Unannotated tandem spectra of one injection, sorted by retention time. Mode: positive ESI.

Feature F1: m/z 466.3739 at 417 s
255.2321=1000 | 256.2358=197 | 449.3483=120 | 121.0971=54 | 301.0651=46 | 227.1947=40 | 466.3717=40 | 207.0241=39 | 451.3574=34 | 133.0855=33 | 281.0486=33 | 300.0584=33 | 450.3444=32 | 177.1151=28 | 255.1790=28 | 299.0579=25 | 87.9453=25 | 89.0602=25 | 149.0371=23 | 223.0569=22 | 357.0661=22 | 225.0423=21

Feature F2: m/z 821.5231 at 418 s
821.5234=1000 | 171.1359=60 | 133.0856=48 | 818.5595=36 | 172.1382=30 | 817.5851=28 | 804.4025=27 | 819.5146=24 | 759.4520=23 | 221.1358=23 | 397.3238=22 | 820.0042=22 | 677.4056=20 | 111.9387=18 | 173.1394=18 | 271.0525=18 | 406.1483=18 | 600.3847=18 | 785.4318=18 | 135.0839=18 | 637.3914=18 | 803.4420=17

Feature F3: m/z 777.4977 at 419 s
777.4996=1000 | 171.1361=144 | 773.5415=57 | 774.5507=44 | 601.3765=28 | 172.1371=26 | 167.1103=25 | 633.3815=25 | 719.4368=24 | 177.1163=23 | 775.9929=22 | 541.3495=22 | 775.5725=22 | 721.4349=21 | 775.4816=21 | 383.2774=21 | 775.5271=20 | 142.9368=19 | 199.1449=19 | 774.4794=19 | 291.2283=18 | 145.0982=18

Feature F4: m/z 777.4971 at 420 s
777.4995=1000 | 171.1361=67 | 773.5531=64 | 172.1396=46 | 774.5591=30 | 775.0084=28 | 775.5136=28 | 89.0573=27 | 133.0857=22 | 775.4808=20 | 722.4264=17 | 719.4409=13 | 721.4124=13 | 355.2607=12 | 227.1946=12 | 633.3825=11 | 601.3683=11 | 177.1109=11 | 723.4183=10 | 175.1497=10 | 87.0419=10 | 541.3464=9

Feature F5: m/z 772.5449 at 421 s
171.1359=1000 | 772.5435=528 | 172.1404=116 | 177.1085=99 | 143.1088=90 | 133.0839=77 | 770.7906=76 | 411.3242=68 | 357.2728=61 | 211.1445=57 | 89.0546=55 | 175.1467=55 | 472.3470=54 | 257.2322=53 | 121.0643=53 | 119.0849=49 | 201.1264=48 | 399.3257=48 | 173.1351=46 | 769.4699=46 | 633.3918=42 | 510.4855=41

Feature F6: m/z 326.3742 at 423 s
326.3762=1000 | 186.2204=116 | 310.3106=22 | 280.2914=13 | 77.0062=11 | 184.2033=10 | 141.1267=9 | 166.1268=9 | 81.0677=8 | 260.9138=7 | 207.2017=6 | 291.2258=5 | 324.3073=5 | 169.0860=5 | 292.2746=5

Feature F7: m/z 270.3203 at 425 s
253.2444=1000 | 248.0862=923 | 163.9807=846 | 226.0605=769 | 237.2136=744 | 268.2621=744 | 231.0199=615 | 85.1000=487

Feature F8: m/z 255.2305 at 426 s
219.2008=1000 | 255.2336=558 | 97.0626=524 | 129.0895=524 | 188.1094=475 | 177.1647=410 | 135.1136=394 | 113.1284=377 | 238.2467=361 | 194.0726=344 | 155.1386=328 | 168.0697=279 | 239.1467=262

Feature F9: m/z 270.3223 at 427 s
175.1522=1000 | 86.0894=935 | 147.0764=903 | 123.1119=581

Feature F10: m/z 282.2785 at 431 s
282.2817=1000 | 135.1147=164 | 265.2461=140 | 243.2234=129 | 111.1131=113 | 97.0995=105 | 121.0913=102 | 226.2178=102 | 247.2428=94 | 81.0714=91 | 125.0973=89 | 79.0529=83 | 107.0832=81 | 212.1996=73 | 83.0817=70 | 89.9095=67 | 187.1694=67 | 221.2252=67 | 248.2213=65 | 95.0857=62 | 116.0654=62 | 194.1903=62

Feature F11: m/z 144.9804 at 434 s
121.9644=1000 | 131.9599=511 | 144.9800=464 | 132.9624=38 | 122.9510=32 | 123.9063=30

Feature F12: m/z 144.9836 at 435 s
121.9650=1000 | 131.9603=550 | 144.9800=397 | 103.9539=49 | 88.1094=41 | 131.9301=33

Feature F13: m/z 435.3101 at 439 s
98.9827=1000 | 435.3074=709 | 97.1008=326 | 377.2692=267 | 307.1744=227 | 255.1413=198 | 433.3616=198 | 200.1284=180 | 333.1721=180 | 245.1913=174 | 377.2410=174 | 416.2906=174 | 152.0707=169 | 125.1404=157 | 285.2686=157 | 410.7098=157 | 111.1187=151 | 220.0919=151 | 231.2095=151 | 149.0981=140 | 433.2953=140 | 89.0566=134

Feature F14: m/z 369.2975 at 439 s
369.2940=1000 | 327.2036=50 | 161.1270=39 | 184.1542=32 | 334.2852=32 | 349.1562=31 | 159.1143=29 | 256.2125=28 | 163.1267=26 | 350.3116=26 | 299.1421=25 | 83.0856=24 | 367.3243=24 | 135.1158=23 | 167.1354=23 | 137.1284=20 | 98.9802=18 | 349.3172=18 | 207.2093=17 | 356.2548=16

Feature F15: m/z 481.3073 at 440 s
481.3071=1000 | 283.2633=505 | 478.3100=81 | 177.1108=77 | 284.2636=77 | 89.0578=70 | 133.0849=58 | 206.1181=58 | 470.3185=52 | 151.1444=51 | 468.3331=46 | 228.1501=38 | 237.0978=38 | 130.0530=37 | 182.2080=37 | 362.2242=37 | 111.1159=36 | 131.0732=36 | 134.0846=36 | 157.0988=36 | 256.3046=36 | 155.1021=35

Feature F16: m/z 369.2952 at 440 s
369.2976=1000 | 201.1598=98 | 95.0854=90 | 306.9610=86 | 109.0960=74 | 338.3980=70 | 103.0861=63 | 97.0647=61 | 147.1182=59 | 99.0757=57 | 248.2505=53 | 259.2350=53 | 175.1445=49 | 225.1362=49 | 367.3206=49 | 117.0866=47 | 161.1301=43 | 275.9884=43 | 204.1854=39 | 265.2529=37 | 366.1471=37

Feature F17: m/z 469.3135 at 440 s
469.3175=1000 | 283.2624=709 | 466.5358=275 | 284.2631=204 | 466.7845=147 | 467.5381=134 | 89.0573=118 | 342.3060=94 | 467.2774=94 | 411.3123=92 | 131.0685=89 | 133.0798=86 | 134.1003=73 | 135.1156=73 | 192.0878=73 | 343.3097=71 | 385.8141=71 | 100.1175=65 | 172.1270=65 | 302.2208=65 | 239.2361=63 | 256.2274=63

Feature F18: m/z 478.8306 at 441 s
283.2618=1000 | 284.2679=307 | 239.2334=239 | 476.3356=222 | 139.1113=216 | 81.0677=193 | 221.2274=193 | 373.2704=188 | 188.0990=170 | 164.0715=153 | 165.0849=153 | 419.2275=148 | 476.2159=142 | 237.2205=136 | 238.1600=136 | 339.2758=136 | 460.8068=131 | 200.1709=125 | 341.3086=125 | 431.3693=125 | 470.3109=125 | 135.0397=119

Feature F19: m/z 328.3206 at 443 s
326.3777=1000 | 328.3207=546 | 311.2954=93 | 186.2222=64 | 312.2979=48 | 310.3081=36 | 184.2056=34 | 187.2200=32 | 137.1286=25 | 85.0996=23

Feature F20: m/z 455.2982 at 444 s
455.2995=1000 | 135.1172=77 | 453.3665=77 | 452.5156=71 | 453.4260=64 | 329.1826=61 | 335.2624=61 | 177.0034=59 | 123.1159=56 | 426.1706=56 | 144.0773=49 | 187.0354=49 | 437.3138=47 | 452.4328=45 | 137.1320=43 | 151.9486=43 | 127.0136=38 | 130.0474=38 | 410.3587=38 | 313.2812=35 | 96.0854=33 | 349.3130=33

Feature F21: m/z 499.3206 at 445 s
440.3609=1000 | 337.2869=971 | 111.0720=853 | 121.1009=824 | 166.0818=824 | 319.2386=824 | 102.0673=765 | 114.0499=765 | 159.1173=735 | 257.8042=735 | 369.2738=735 | 479.3475=735 | 96.0791=706 | 115.0531=706 | 312.2118=706 | 355.3230=706 | 368.2563=706 | 115.0352=677 | 166.1422=677 | 177.1619=677 | 187.1253=677 | 401.2030=677

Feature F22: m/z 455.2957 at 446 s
455.2960=1000 | 387.1836=85 | 261.2323=79 | 117.0606=74 | 93.0680=68 | 369.9020=66 | 282.2781=59 | 393.3070=59 | 183.0321=57 | 127.0106=55 | 267.2119=55 | 111.1075=53 | 176.1510=53 | 239.1457=44 | 289.2552=44 | 452.5188=44 | 309.1636=42 | 322.3044=42

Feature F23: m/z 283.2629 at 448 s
283.2631=1000 | 83.0849=71 | 133.1001=65 | 123.1153=60 | 228.8650=57 | 125.1287=54 | 265.1519=52 | 241.9850=43

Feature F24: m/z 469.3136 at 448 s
469.3141=1000 | 466.5413=31 | 467.5316=30 | 466.3650=27 | 405.3660=24 | 289.2837=22 | 247.7566=19 | 171.0871=18 | 436.2693=18 | 319.3010=17 | 467.1592=17 | 85.0262=16 | 125.0664=16 | 467.3462=15 | 89.0596=15 | 133.0829=14 | 178.1319=14 | 268.2644=14 | 353.1527=14 | 112.0768=13 | 344.1958=13 | 351.2118=13

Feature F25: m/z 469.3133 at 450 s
469.3141=1000 | 467.3824=29 | 283.2677=28 | 322.3058=27 | 466.5207=27 | 467.5576=25 | 177.1612=23 | 453.2953=20 | 466.3789=18 | 87.0428=17 | 205.1970=17 | 271.0359=17 | 406.8335=17 | 107.0827=16 | 187.0571=16 | 189.1532=16 | 339.8144=16 | 93.0680=15 | 135.1074=15 | 150.0934=15 | 462.5070=15 | 178.1271=15

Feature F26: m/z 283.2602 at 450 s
219.2084=1000 | 265.2571=842 | 112.1200=658 | 143.0842=526 | 281.2452=526 | 233.8927=447 | 281.2920=421

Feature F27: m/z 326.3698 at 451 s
186.2204=1000 | 187.2242=189 | 111.1140=90 | 188.2276=88 | 286.3262=88 | 251.9135=80 | 234.1383=77 | 184.2050=60 | 324.7145=58 | 310.3187=54 | 267.1772=52 | 81.9393=49 | 292.2982=49 | 179.0114=47 | 250.7960=47 | 266.1234=47 | 181.0962=45 | 219.9354=34

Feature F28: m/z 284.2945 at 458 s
284.2961=1000 | 240.2624=65 | 267.2346=52 | 242.2417=48 | 209.0313=41

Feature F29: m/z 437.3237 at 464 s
437.3234=1000 | 98.9820=389 | 268.1678=61 | 435.2485=58 | 284.3289=50 | 81.0243=44 | 149.1234=44 | 172.0934=42 | 99.0775=39 | 207.1235=38 | 116.9881=36 | 85.0618=34 | 185.0525=34 | 340.3185=34 | 125.0604=32 | 227.2041=28 | 377.2674=28 | 418.3150=28 | 415.2601=27 | 351.3297=26 | 151.1448=24 | 95.0839=23

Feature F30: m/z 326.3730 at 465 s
326.3774=1000 | 186.2207=120 | 187.2231=19 | 184.2049=9 | 189.9010=9 | 271.2570=9 | 143.1350=9 | 192.1050=9 | 85.0995=8 | 324.3290=8 | 163.1447=7 | 277.9688=7 | 221.1263=7 | 133.9064=7 | 158.1548=7 | 248.2368=7 | 226.2556=6 | 186.1926=5 | 254.2601=5

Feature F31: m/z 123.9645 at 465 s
123.9615=1000 | 81.0667=512 | 97.0216=512 | 81.9343=415

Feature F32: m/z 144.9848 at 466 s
121.9634=1000 | 131.9596=712 | 133.9585=56 | 122.9662=44 | 131.9328=40

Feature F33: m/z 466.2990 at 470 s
466.3022=1000 | 227.1771=257 | 126.0201=246 | 463.3452=196 | 464.1602=175 | 136.1186=161 | 407.3065=157 | 81.0682=146 | 290.1342=136 | 464.2823=132 | 93.0740=125 | 138.0922=125 | 215.1773=125 | 342.2833=125 | 181.1932=121 | 163.0734=118 | 199.1504=118 | 405.2869=118 | 125.0895=114 | 236.1024=111 | 177.1621=107 | 229.1916=107

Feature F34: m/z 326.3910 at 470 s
186.2210=1000 | 184.2096=128 | 303.1826=121 | 252.1604=112 | 324.2885=80 | 324.1925=68 | 177.9884=64 | 221.2224=64 | 298.3109=64 | 189.0888=61 | 324.3288=61 | 265.0591=57 | 187.2217=55 | 123.1150=52 | 205.1537=50 | 284.3038=50

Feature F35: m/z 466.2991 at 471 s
466.3031=1000 | 464.2831=176 | 201.1628=98 | 133.0963=94 | 208.0545=92 | 126.0199=88 | 149.1295=73 | 217.1941=73 | 205.1552=70 | 163.1441=66 | 463.3474=64 | 177.1312=62 | 304.1512=61 | 341.2939=60 | 464.4001=60 | 241.1958=59 | 222.0720=55 | 357.1929=55 | 464.3350=55 | 323.2680=51 | 337.1954=49 | 150.1369=48

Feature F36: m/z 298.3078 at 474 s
298.3111=1000 | 256.2626=525 | 257.2632=50 | 296.2936=32 | 109.1008=24 | 229.0533=24 | 93.0668=23 | 279.2280=23 | 280.2914=22 | 210.1501=20 | 238.2583=18 | 84.0811=17 | 184.2018=17 | 83.0839=16 | 269.1277=16 | 186.1546=15 | 97.1030=14 | 282.3122=14 | 215.2156=13 | 95.0789=12 | 143.0863=11

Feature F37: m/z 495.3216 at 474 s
495.3246=1000 | 311.2937=182 | 478.3985=63 | 312.2860=58 | 89.0574=56 | 133.0867=47 | 177.1101=42 | 277.0976=42 | 81.0671=38 | 268.2812=36 | 311.7836=35 | 387.2573=35 | 221.1529=34 | 259.1715=34 | 308.2025=33 | 442.3701=33 | 491.2274=33 | 493.3390=33 | 141.1310=32 | 189.1645=32 | 242.2811=32 | 263.1469=31

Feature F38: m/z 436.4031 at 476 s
98.9807=1000 | 419.3781=400 | 89.0553=165 | 116.9852=158 | 168.0120=158 | 195.1174=139 | 147.1211=113 | 152.0761=113 | 157.0988=110 | 267.1636=110 | 388.1641=103 | 419.3152=103 | 169.0163=100 | 221.2042=97 | 111.0844=94 | 302.2637=90 | 150.9869=87 | 97.0642=81 | 403.3489=81 | 177.1669=77 | 235.2417=71 | 375.3344=68

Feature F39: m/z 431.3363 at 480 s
311.2952=1000 | 312.2944=263 | 120.0788=234 | 166.0488=195 | 98.9819=101 | 429.2827=99 | 313.2999=78 | 283.2622=60 | 165.0880=58 | 149.1311=56 | 107.0827=34 | 109.0998=33 | 191.1035=31 | 310.7407=30 | 95.0814=29 | 168.0638=27 | 312.2480=27 | 168.1104=25 | 217.1612=25 | 312.0029=22

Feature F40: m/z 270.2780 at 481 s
270.2798=1000 | 83.0850=87 | 111.1148=57 | 172.1713=48 | 85.0257=39 | 197.1500=38 | 218.1909=38 | 224.2158=38 | 225.1273=38 | 206.1890=34

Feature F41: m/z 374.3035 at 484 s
374.3051=1000 | 110.0597=404 | 81.0683=171 | 85.0982=92 | 195.1266=89 | 237.1556=87 | 248.1632=87 | 372.2386=87 | 219.0871=73 | 233.2166=70 | 136.0979=68 | 174.1128=68 | 267.2042=68 | 328.2668=65 | 170.0292=60 | 216.1296=60 | 299.2125=60 | 89.0561=57 | 155.0319=57 | 189.1585=54 | 319.1282=54 | 265.2462=51

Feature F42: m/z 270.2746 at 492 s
189.1606=1000 | 86.1038=793 | 267.0125=552

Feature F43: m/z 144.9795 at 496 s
121.9641=1000 | 131.9600=548 | 144.9802=268

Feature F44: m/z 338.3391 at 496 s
338.3428=1000 | 321.3129=372 | 298.3107=122 | 336.3289=117 | 303.3020=104 | 320.0420=88 | 296.3348=85 | 85.0993=77 | 179.1774=72 | 88.0794=69 | 155.1378=69 | 171.1348=61 | 322.3023=61 | 175.1481=59 | 240.2072=56 | 279.2236=53 | 184.1706=51 | 191.1716=48

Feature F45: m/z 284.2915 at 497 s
282.2825=1000 | 229.2263=655 | 145.0966=582 | 200.8654=582 | 257.1859=491 | 150.0908=473 | 211.1504=400 | 242.1028=400 | 99.0417=345 | 89.0574=327 | 265.2216=327 | 265.2490=291

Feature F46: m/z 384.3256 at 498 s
384.3273=1000 | 338.3413=153 | 382.3188=81 | 137.1299=74 | 161.1318=74 | 129.0511=64 | 93.0198=59 | 151.1321=59 | 255.1724=59 | 147.1030=54 | 251.1800=54 | 125.1359=52

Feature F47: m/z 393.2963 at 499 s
393.2973=1000 | 149.0216=163 | 167.0327=149 | 391.3088=141 | 391.3486=85 | 347.3063=66 | 122.9250=50 | 197.1337=45 | 373.2609=45 | 304.2656=37 | 343.3374=37 | 254.1563=35 | 234.2259=34 | 340.3533=32 | 225.0976=29 | 295.1507=29 | 391.1471=27 | 112.0731=26

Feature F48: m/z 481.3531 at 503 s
481.3564=1000 | 183.0886=115 | 479.2535=95 | 341.3134=86 | 291.2164=75 | 151.1068=72 | 303.3044=69 | 479.3393=66 | 157.0954=60 | 183.1618=60 | 133.0984=57 | 207.1253=57 | 220.1321=57 | 342.1647=57 | 179.1734=55 | 229.1578=55 | 310.2988=55

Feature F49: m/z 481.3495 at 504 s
481.3546=1000 | 423.3617=93 | 479.3201=93 | 454.2589=90 | 338.3516=88 | 462.4112=78 | 255.2269=76 | 155.0149=71 | 87.0438=68 | 134.0797=68 | 306.2744=66 | 464.2986=66 | 101.0936=63 | 283.1700=61 | 295.2034=61 | 88.0396=56 | 460.3919=56 | 81.0669=54 | 439.2085=54 | 442.3984=54 | 387.2068=46 | 398.3460=46

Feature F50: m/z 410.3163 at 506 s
410.3167=1000 | 151.0728=958 | 191.1049=203 | 408.3346=175 | 205.1205=154 | 206.1324=147 | 150.0652=129 | 121.1020=122 | 107.0823=120 | 152.0789=120 | 395.2939=115 | 274.1922=111 | 177.1609=108 | 161.1272=99 | 163.1507=99 | 408.1994=90 | 273.1746=83 | 165.1649=78 | 177.0975=78 | 176.1157=74 | 135.1127=71 | 408.3029=71

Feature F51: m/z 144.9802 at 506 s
121.9640=1000 | 131.9593=449 | 144.9806=284

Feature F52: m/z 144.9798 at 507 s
121.9642=1000 | 131.9601=624 | 144.9805=359 | 122.9669=55 | 132.9598=34

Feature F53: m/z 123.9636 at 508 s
123.9621=1000 | 83.0586=92

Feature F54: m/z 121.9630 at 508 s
121.9642=1000 | 112.0081=102

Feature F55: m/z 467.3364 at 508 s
467.3351=1000 | 126.0207=138 | 239.1421=102 | 128.0126=97 | 231.1699=95 | 313.2726=95 | 342.2817=91 | 95.0847=77 | 153.1170=73 | 399.8246=70 | 464.3835=70 | 163.1454=63 | 236.0852=57 | 289.2750=57 | 449.8347=57 | 465.5229=55 | 109.0603=48 | 318.1767=48 | 465.2732=48 | 178.1270=46 | 446.3769=46 | 464.2446=46

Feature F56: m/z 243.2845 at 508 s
85.0979=1000 | 243.2840=791 | 149.0811=258 | 83.0838=242 | 86.1018=242 | 167.0682=242 | 226.1858=208 | 217.8639=167

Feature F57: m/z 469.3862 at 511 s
469.3870=1000 | 466.5336=133 | 467.5433=70 | 467.3395=43 | 467.2994=32 | 107.0822=20 | 466.3006=19 | 466.4374=13 | 208.0657=12 | 155.0059=11 | 389.2373=11 | 133.0270=11 | 186.1381=10 | 85.0994=10 | 177.1259=10 | 81.0672=9 | 325.2984=9 | 167.0864=9 | 185.1125=9 | 252.2762=8 | 260.0866=8 | 319.1750=8

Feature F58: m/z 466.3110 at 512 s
126.0193=1000 | 341.2837=806 | 447.4060=792 | 205.1588=530 | 215.1833=396 | 133.0854=356 | 152.1107=342 | 195.1203=342 | 123.1171=309 | 464.4165=302 | 134.0942=295 | 89.0578=282 | 135.1171=282 | 302.1349=275 | 330.1797=255 | 385.0065=255 | 250.1115=228 | 450.4326=221 | 283.1850=215 | 95.0821=208 | 156.0735=195 | 249.9898=195

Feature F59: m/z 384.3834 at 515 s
384.3848=1000 | 338.3412=260 | 339.3442=114 | 85.9404=110 | 339.1297=82 | 341.3706=78 | 213.1726=74 | 109.9641=72 | 341.1898=72 | 83.0821=70 | 131.0837=70 | 209.2292=65 | 97.0986=63 | 316.2132=61 | 368.3479=61 | 109.0975=59 | 177.1090=59 | 84.0684=57 | 139.1397=57 | 365.3185=57 | 366.3725=49 | 219.2090=46

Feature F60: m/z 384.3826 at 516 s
384.3858=1000 | 338.3434=108 | 366.3719=102 | 339.3414=67 | 100.1169=62 | 364.3114=62 | 367.3653=58 | 85.0993=55 | 193.1468=53 | 191.1768=48 | 137.1343=46 | 183.1712=46 | 83.0828=44 | 233.1337=42 | 203.1789=41 | 175.0543=37 | 363.8070=34 | 381.2571=34 | 382.4331=34 | 252.1517=32 | 382.3348=32 | 338.3175=30

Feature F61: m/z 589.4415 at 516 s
117.0893=1000 | 175.1329=595 | 115.1102=435 | 173.1499=426 | 227.1987=390 | 310.3138=303 | 233.1813=292 | 550.4893=164 | 116.1137=158 | 587.4260=155 | 99.0806=152 | 185.1330=125 | 157.1276=122 | 173.1145=122 | 366.2408=119 | 174.1529=113 | 255.2367=113 | 89.0614=110 | 367.2642=104 | 312.3033=101 | 137.1016=98 | 233.1381=98

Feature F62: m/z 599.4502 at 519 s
599.4505=1000 | 597.4346=579 | 173.1519=89 | 115.1087=86 | 214.1558=64 | 231.1960=54 | 175.1302=49 | 117.0901=42 | 243.1756=32 | 597.5101=27 | 81.0295=25 | 116.1141=24 | 174.1594=23 | 203.1217=20 | 215.1492=20 | 283.2476=19 | 87.0425=18 | 330.0497=17 | 87.0285=17 | 385.2535=16 | 233.1720=16 | 545.3604=16

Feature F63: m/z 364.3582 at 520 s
364.3578=1000 | 87.0410=157 | 137.0920=141 | 219.0802=99 | 83.0813=96 | 327.1845=96 | 345.3306=93 | 195.1099=83 | 295.2341=67 | 113.9077=56 | 243.1712=56 | 284.8557=56 | 317.2067=56 | 97.0991=48

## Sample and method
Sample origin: Homo sapiens
MS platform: maXis impact HD
This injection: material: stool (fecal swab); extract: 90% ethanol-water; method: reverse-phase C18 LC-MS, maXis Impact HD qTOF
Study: American Gut Phase 1 - Metabolomics
